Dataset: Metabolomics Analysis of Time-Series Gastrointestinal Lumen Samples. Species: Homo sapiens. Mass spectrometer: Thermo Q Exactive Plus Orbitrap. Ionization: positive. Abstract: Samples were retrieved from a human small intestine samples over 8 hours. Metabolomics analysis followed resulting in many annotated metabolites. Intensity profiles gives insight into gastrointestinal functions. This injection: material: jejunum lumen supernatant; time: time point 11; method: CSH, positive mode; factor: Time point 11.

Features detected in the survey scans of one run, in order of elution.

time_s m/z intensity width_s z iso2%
741 212.0753 4.7e5 56 - -
741 130.1617 3.1e5 5 - -
741 359.3283 1.3e5 4 - -
741 186.2225 2.6e5 45 - -
741 214.0611 1.4e5 4 - -
741 187.1269 1.2e5 9 - -
742 415.3909 1.8e5 7 - -
742 1255.1849 1.9e5 2 1 -
743 144.1752 3.8e5 47 - -
743 1072.0203 3.1e5 2 - -
743 1321.2325 2.5e5 3 - -
743 214.1165 1.9e5 5 - -
743 191.0711 1.7e5 2 - -
743 198.1970 1.5e5 20 - -
743 355.3335 1.3e5 8 - -
743 1101.0736 3.8e5 2 1 -
743 1322.2365 3.4e5 2 - -
744 213.2286 2.7e5 8 - -
744 214.9577 2.6e5 9 - -
744 263.2383 1.8e5 9 - -
744 256.2644 1.8e5 10 - -
744 1323.2500 4.9e5 2 1 45
744 215.1515 1.2e5 20 - -
745 281.2682 2.9e5 44 - -
745 198.1776 2.7e5 14 - -
745 159.0273 1.6e5 19 - -
745 663.4560 1.2e5 5 - -
746 1389.2950 2.1e5 2 1 -
746 412.8549 2.1e5 23 - -
746 257.1693 1.8e5 5 - -
746 312.2546 1.8e5 17 - -
746 1371.1966 1.7e5 2 - -
746 180.1027 1.5e5 4 - -
746 223.2176 1.4e5 18 - -
746 385.3806 5.2e5 41 - -
746 855.7265 2.9e5 4 1 -
746 214.1130 2.6e5 9 - -
746 692.8375 2.5e5 3 - -
746 366.3745 2.2e5 4 - -
746 1385.2131 1.2e5 2 1 -
747 227.2074 3.8e5 33 - -
747 214.0645 1.9e5 3 - -
747 1391.3132 7.0e5 3 1 64
747 285.2910 2.2e5 2 - -
747 487.3947 1.2e5 6 - -
748 195.1865 3.5e5 43 - -
748 1457.3565 1.8e5 2 1 -
748 391.2561 1.7e5 8 - -
748 1286.1063 1.4e5 4 - -
748 214.1454 7.3e5 10 - -
748 1373.2139 5.0e5 4 1 56
748 213.1919 2.1e5 7 - -
748 1287.1100 2.0e5 2 1 -
748 158.0198 1.4e5 4 - -
748 1308.0889 1.3e5 2 1 -
748 160.0317 1.1e5 4 - -
748 1387.2294 3.3e5 4 1 56
748 141.1392 1.4e5 3 - -
748 188.1287 1.2e5 7 - -
749 201.0590 1.4e5 2 - -
749 228.1971 1.3e5 12 - -
749 214.0645 2.1e5 6 - -
750 1459.3748 4.8e5 2 1 99
750 258.1283 1.3e5 9 - -
750 284.2960 1.3e5 5 - -
750 140.9979 1.3e5 10 - -
750 457.4383 1.2e5 7 - -
750 130.1318 1.2e5 6 - -
751 142.0044 4.4e5 4 - -
751 548.8306 1.6e5 5 - -
751 218.9207 3.7e5 48 - -
751 480.8425 1.8e5 10 - -
751 304.2624 1.8e5 5 - -
751 372.3208 1.6e5 5 - -
751 215.1058 1.5e5 4 - -
751 206.8946 1.3e5 5 - -
751 140.1269 1.3e5 9 - -
751 292.2279 1.3e5 6 - -
752 155.1549 2.3e5 10 - -
752 229.1098 1.8e5 12 - -
752 734.8249 1.4e5 6 - -
752 588.8211 1.3e5 3 - -
752 1527.4362 2.5e5 2 - -
753 172.2067 4.0e5 49 - -
753 530.8626 2.6e5 14 - -
753 1529.4431 1.8e5 1 - -
753 415.3910 1.7e5 9 - -
753 425.4483 1.3e5 9 - -
753 247.1679 1.1e5 3 - -
754 750.7960 1.6e5 3 - -
754 684.8060 1.4e5 4 - -
754 158.1910 2.8e5 47 - -
754 548.4695 2.6e5 14 1 -
754 447.9058 1.5e5 10 - -
754 334.2368 1.3e5 2 - -
754 158.0641 1.2e5 7 - -
754 130.1623 3.4e5 4 - -
754 336.2521 3.4e5 12 - -
754 415.2741 2.2e5 12 - -
754 546.8333 2.1e5 16 - -
754 342.1932 1.6e5 13 - -
754 443.4222 1.5e5 5 - -
755 478.8457 2.9e5 17 - -
755 490.8715 2.1e5 8 - -
755 254.2490 1.9e5 4 - -
755 391.2561 1.5e5 4 - -
755 481.2554 1.4e5 10 - -
755 600.8476 1.2e5 6 - -
755 214.9578 2.1e5 5 - -
755 177.0223 1.3e5 5 - -
756 213.2287 2.1e5 4 - -
756 158.0200 1.4e5 4 - -
756 240.2291 1.3e5 6 - -
756 400.3995 1.2e5 5 - -
756 142.0044 4.5e5 16 - -
756 209.2021 3.4e5 20 - -
756 354.8960 2.1e5 17 - -
756 682.8087 1.8e5 9 - -
756 256.0474 1.4e5 5 - -
756 131.1566 1.4e5 4 - -
756 379.9182 1.4e5 6 - -
756 132.1663 1.3e5 7 - -
756 381.2998 1.2e5 21 - -
757 352.8990 6.2e5 48 - -
757 283.2756 5.0e5 51 - -
757 320.2575 4.4e5 16 - -
757 422.8836 3.3e5 13 - -
757 369.3514 2.5e5 6 - -
757 384.3682 2.2e5 8 - -
757 284.9114 2.2e5 13 - -
757 352.2475 1.5e5 3 - -
757 371.3648 1.3e5 9 - -
757 164.1370 1.3e5 4 - -
757 413.3753 1.2e5 39 - -
757 209.0814 1.2e5 3 - -
757 420.8865 7.6e5 49 - -
757 488.8744 5.7e5 23 - -
757 399.3963 3.5e5 37 - -
757 752.7932 1.6e5 2 - -
757 329.1059 1.5e5 4 - -
757 750.7961 1.5e5 5 - -
757 140.9980 1.3e5 14 - -
757 183.1946 1.2e5 9 - -
758 198.1776 2.8e5 4 - -
758 230.1022 1.2e5 13 - -
758 284.2961 1.2e5 3 - -
758 318.2418 2.1e5 15 - -
758 160.0151 1.5e5 7 - -
758 214.0714 5.8e5 8 - -
758 614.8209 1.4e5 10 - -
758 243.9426 1.4e5 11 - -
759 218.0853 2.8e5 21 - -
759 167.1550 2.7e5 8 - -
759 214.0305 5.8e5 4 - -
759 598.8506 3.5e5 17 - -
760 211.1944 5.9e5 39 - -
760 449.3392 4.0e5 10 1 -
760 558.8600 1.4e5 3 - -
760 214.1457 7.4e5 8 - -
760 153.1392 5.6e5 34 1 -
760 692.8373 4.3e5 11 - -
760 556.8622 4.2e5 11 - -
760 626.8474 1.3e5 2 - -
760 694.8347 1.3e5 11 - -
760 802.8133 1.3e5 2 - -
761 760.8254 3.4e5 4 - -
761 624.8501 3.2e5 7 - -
761 896.8026 2.2e5 2 - -
761 828.8132 2.2e5 3 - -
761 854.8244 1.7e5 2 - -
761 650.8579 1.3e5 2 - -
761 964.7897 1.2e5 2 - -
761 736.8605 7.9e5 2 - -
761 429.2417 6.7e5 3 1 -
761 217.1055 5.8e5 5 - -
761 178.1346 5.6e5 2 - -
761 194.1295 2.5e5 2 - -
761 812.8402 2.5e5 2 - -
761 178.1234 2.4e5 3 - -
761 723.8605 2.3e5 2 - -
761 689.8662 2.1e5 2 - -
761 859.8367 2.0e5 2 - -
761 1016.8044 1.7e5 2 - -
761 786.8354 1.7e5 3 - -
761 1084.7913 1.6e5 1 - -
761 655.8725 1.6e5 2 - -
761 663.8581 1.5e5 1 - -
761 791.8478 1.4e5 2 - -
761 247.1672 1.4e5 3 - -
761 132.1388 1.3e5 4 - -
762 294.9402 8.5e5 4 - -
762 1042.8056 6.6e5 1 - -
762 880.8297 3.2e5 2 - -
762 948.8175 2.7e5 2 - -
762 218.1523 2.0e5 6 - -
762 214.0577 1.2e5 5 - -
762 242.1217 8.4e5 3 - -
762 258.0987 5.0e5 4 - -
762 692.9204 2.7e5 2 - -
762 760.9079 2.1e5 2 - -
763 198.9574 6.6e5 2 - -
763 284.9946 6.3e5 2 - -
763 488.9574 6.3e5 2 - -
763 187.0583 5.0e5 4 - -
763 420.9697 4.9e5 3 - -
763 556.9455 4.9e5 2 - -
763 624.9330 3.9e5 2 - -
763 740.8428 2.5e5 3 - -
763 876.8197 1.7e5 2 - -
763 160.1815 1.5e5 2 - -
763 128.9540 5.7e5 1 - -
763 264.9295 4.2e5 2 - -
763 468.8925 3.8e5 2 - -
763 400.9049 3.0e5 3 - -
763 536.8804 2.7e5 2 - -
763 138.1283 2.6e5 5 - -
763 332.9171 2.0e5 2 - -
763 808.8305 2.0e5 3 - -
764 172.2067 4.7e5 2 - -
764 135.1021 4.1e5 4 - -
764 173.0792 3.9e5 8 - -
764 252.0468 3.1e5 13 - -
764 672.8561 2.5e5 3 - -
764 220.1682 1.5e5 6 - -
764 198.1775 2.7e5 12 - -
764 608.8794 8.1e5 4 1 -
764 540.8917 8.0e5 4 - -
764 472.9040 7.2e5 4 - -
764 744.8554 4.1e5 4 - -
764 676.8673 4.0e5 4 - -
764 258.1508 2.1e5 8 - -
764 786.8418 2.0e5 3 - -
764 854.8308 1.9e5 3 1 -
764 692.8380 1.9e5 3 - -
764 670.8504 1.5e5 6 - -
764 158.0352 1.3e5 13 - -
764 718.8534 1.3e5 3 - -
764 198.1951 1.2e5 6 - -
764 896.8125 1.2e5 2 - -
765 420.8868 2.5e5 7 - -
765 196.1598 1.4e5 9 - -
765 215.1058 1.3e5 12 - -
765 186.2225 2.0e5 4 - -
766 598.8504 1.2e5 6 - -
766 135.1021 6.0e5 6 - -
766 534.8747 2.3e5 13 - -
766 164.9212 1.3e5 7 - -
767 602.8622 1.6e5 10 - -
769 398.8990 1.5e5 14 - -
770 492.8860 1.7e5 12 - -
771 214.1514 2.6e5 6 - -
771 482.8582 1.2e5 4 - -
772 213.2286 1.3e5 8 - -
773 135.1021 5.7e5 3 - -
773 466.8869 2.3e5 14 - -
